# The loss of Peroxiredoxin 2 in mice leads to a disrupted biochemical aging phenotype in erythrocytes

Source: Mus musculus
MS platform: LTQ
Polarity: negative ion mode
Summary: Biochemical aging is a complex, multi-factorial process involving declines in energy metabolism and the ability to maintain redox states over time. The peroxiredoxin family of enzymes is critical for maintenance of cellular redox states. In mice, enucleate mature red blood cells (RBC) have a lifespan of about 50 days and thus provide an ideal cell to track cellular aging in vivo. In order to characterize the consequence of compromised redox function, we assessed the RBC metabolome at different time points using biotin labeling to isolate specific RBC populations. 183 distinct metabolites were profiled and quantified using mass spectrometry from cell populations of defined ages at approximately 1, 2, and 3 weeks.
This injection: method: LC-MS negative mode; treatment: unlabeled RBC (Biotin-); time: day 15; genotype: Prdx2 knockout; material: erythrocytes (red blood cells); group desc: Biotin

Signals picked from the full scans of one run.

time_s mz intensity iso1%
242 158.3 3.9e6 8
242 157.5 6.0e5 -
242 204.1 3.5e4 25
242 314.9 2.4e4 34
243 156.4 5.7e4 -
245 587.8 1.5e4 21
245 143.2 1.5e5 14
246 604.1 3.9e4 36
255 253.2 1.6e4 -
262 512.3 7.3e4 22
263 229.1 3.3e4 -
267 347.9 3.9e4 25
273 211.1 2.9e4 20
276 157.2 1.2e5 -
278 145.0 4.9e4 -
278 293.1 1.7e5 20
281 243.2 3.7e5 15
282 106.4 2.8e4 -
283 305.2 3.8e4 24
283 375.1 1.6e4 22
288 424.8 7.5e4 10
288 362.9 3.9e4 10
288 311.1 3.5e4 30
290 299.2 1.7e4 22
291 313.2 4.1e4 24
295 106.4 3.3e4 -
295 190.3 6.8e6 11
295 189.5 1.8e6 -
295 236.1 6.2e4 21
295 381.2 3.2e4 12
295 250.5 1.8e4 -
295 380.4 1.8e4 -
296 188.5 1.9e5 -
296 257.2 2.9e4 16
296 187.3 1.7e4 -
296 235.1 1.6e4 -
297 171.2 7.5e4 -
297 297.2 1.5e5 16
298 311.1 1.5e4 -
300 645.1 3.9e4 42
300 339.2 2.2e4 -
301 474.7 8.6e4 9
301 412.8 3.8e4 17
303 257.2 2.6e4 22
304 211.1 2.6e4 -
304 447.2 1.5e4 34
304 279.2 7.1e4 22
304 271.2 5.7e4 14
304 340.6 4.2e4 -
305 339.2 9.6e4 -
306 377.8 3.8e4 22
307 341.2 2.2e4 -
307 277.2 6.4e5 17
307 338.8 2.6e5 17
307 185.2 3.8e4 -
307 194.2 4.4e4 -
308 353.3 2.2e4 -
308 249.2 2.6e5 19
308 310.9 2.1e5 15
308 149.2 6.6e4 -
309 742.2 9.8e4 42
309 310.3 3.4e4 -
309 106.2 2.9e4 -
309 370.7 2.4e4 -
309 263.2 2.3e4 -
309 301.1 2.3e4 26
309 362.8 3.6e4 -
309 325.2 2.0e4 31
310 367.3 6.4e4 23
310 378.6 3.1e4 28
311 290.2 2.5e4 -
311 316.6 2.2e4 -
312 402.2 2.7e4 -
312 305.2 1.5e4 -
312 463.7 2.5e4 -
312 222.4 2.1e4 -
312 398.2 1.6e4 -
312 770.3 1.5e4 -
313 199.2 4.2e5 17
313 381.3 2.9e5 26
313 367.3 2.4e4 -
313 330.7 2.2e4 -
314 646.1 1.3e5 37
314 632.1 3.1e4 39
315 760.4 1.8e4 57
315 456.4 6.2e5 -
315 412.9 1.2e5 9
315 457.8 1.0e5 16
315 395.4 4.4e4 32
315 475.0 3.0e4 -
315 453.3 2.8e4 -
315 444.1 2.4e4 -
315 478.1 2.2e4 -
315 387.1 1.9e4 38
315 454.4 1.8e4 -
315 488.4 1.5e4 -
315 265.2 3.7e4 -
315 357.0 3.1e4 -
315 417.2 2.6e4 -
315 397.3 2.5e4 -
315 412.3 2.2e4 -
315 474.4 2.0e4 -
315 418.3 2.0e4 -
315 419.1 1.8e4 -
315 326.5 1.8e4 -
315 473.3 1.7e4 -
316 297.3 8.5e4 -
316 250.4 2.9e4 -
316 295.3 2.1e4 -
316 730.4 1.7e4 -
316 296.4 6.8e4 -
316 225.2 4.9e4 19
316 358.8 2.6e4 -
316 366.2 2.4e4 -
316 339.3 1.8e4 -
317 561.3 2.3e4 -
317 213.2 3.1e7 15
317 426.8 1.9e6 28
317 258.9 3.3e5 13
317 105.2 3.1e4 -
317 818.1 2.7e4 36
317 423.2 2.6e4 -
317 197.3 2.6e4 -
317 115.2 2.2e4 -
317 161.2 2.1e4 -
317 238.4 2.0e4 -
317 374.8 2.0e4 -
318 310.5 7.2e4 -
318 328.2 6.7e4 -
318 425.4 3.3e4 -
318 361.0 2.3e4 -
318 439.3 2.1e4 -
318 807.9 1.9e4 -
318 513.4 1.6e4 -
318 338.8 2.2e5 16
318 277.2 1.8e5 18
318 299.2 1.1e5 -
318 340.3 3.1e4 -
318 175.1 2.6e4 -
318 274.1 1.6e4 -
318 330.4 1.6e4 -
318 399.1 5.3e4 30
318 359.3 4.9e4 26
318 460.5 2.1e4 48
318 275.2 1.9e4 -
319 409.3 7.3e4 26
319 383.0 4.1e4 -
319 398.8 3.3e4 -
319 338.3 2.0e4 -
319 311.2 2.0e5 19
319 385.2 9.9e4 -
319 428.3 3.8e4 -
319 384.3 2.4e4 -
319 457.2 1.5e4 -
320 372.8 6.8e4 29
320 324.2 4.9e4 -
320 388.5 1.9e4 -
320 421.3 8.1e4 28
320 239.3 3.9e4 -
320 506.0 2.3e4 -
320 467.1 2.2e4 -
320 316.5 1.8e4 -
320 323.4 1.6e4 -
321 254.4 1.2e7 15
321 253.5 4.8e6 -
321 252.5 8.4e5 -
321 509.3 2.9e5 27
321 508.3 1.9e5 -
321 251.5 1.6e5 -
321 300.2 1.3e5 -
321 299.4 9.0e4 -
321 510.2 5.8e4 31
321 506.6 4.5e4 -
321 250.6 4.0e4 -
321 298.4 3.5e4 -
321 321.1 3.0e4 -
321 291.3 1.6e5 15
321 352.7 1.4e5 -
321 386.3 3.1e4 -
321 321.4 1.9e4 -
321 480.8 1.9e4 -
321 482.8 1.9e4 -
321 227.3 1.8e6 13
321 455.0 3.8e4 -
321 481.6 2.2e4 -
321 497.3 1.6e4 -
322 277.2 1.6e5 26
322 106.3 4.2e4 -
322 516.8 2.1e4 -
322 354.7 1.6e4 -
322 301.3 2.5e5 21
322 248.2 2.4e4 -
322 373.2 1.9e4 -
323 325.2 2.4e5 20
323 386.7 7.4e4 25
323 293.3 3.3e4 24
323 409.4 1.8e4 -
323 568.2 7.5e4 38
323 324.5 2.4e4 -
323 544.2 2.2e5 30
